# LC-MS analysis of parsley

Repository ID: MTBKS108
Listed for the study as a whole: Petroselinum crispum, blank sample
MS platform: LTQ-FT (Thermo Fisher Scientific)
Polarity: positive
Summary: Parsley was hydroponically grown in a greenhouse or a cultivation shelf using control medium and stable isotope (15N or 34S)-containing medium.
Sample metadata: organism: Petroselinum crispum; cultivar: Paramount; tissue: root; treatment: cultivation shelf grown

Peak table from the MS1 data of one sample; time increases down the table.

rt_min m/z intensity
53.06 602.210 1.5e5
53.06 344.141 1.4e5
53.10 635.163 1.6e5
53.22 669.264 1.9e5
53.22 873.299 1.8e5
53.26 742.287 1.7e5
53.47 805.221 1.7e5
53.55 501.145 1.5e6
53.55 439.358 6.6e5
53.55 1119.563 2.5e5
53.55 957.510 2.3e5
53.55 1136.590 2.2e5
53.55 663.200 1.5e5
53.55 633.402 1.3e5
53.55 1120.065 1.3e5
53.59 429.176 1.5e5
53.76 807.236 5.1e5
54.18 678.318 3.0e5
54.30 436.165 2.0e5
54.35 742.286 4.5e5
54.39 774.313 1.7e5
54.66 566.252 6.9e6
54.70 730.336 2.4e5
54.95 742.286 1.2e6
55.12 517.302 6.7e5
55.33 857.303 1.9e5
55.33 678.318 1.3e5
55.67 831.236 2.5e5
55.80 517.302 8.2e5
55.80 582.249 1.2e5
55.84 798.307 1.8e5
56.13 479.155 2.2e5
56.31 772.298 1.3e5
56.43 798.306 1.1e6
56.43 439.358 1.9e5
56.56 758.282 1.9e5
56.60 616.291 1.4e5
56.81 833.251 2.3e5
56.86 742.286 4.2e5
57.07 437.265 1.7e5
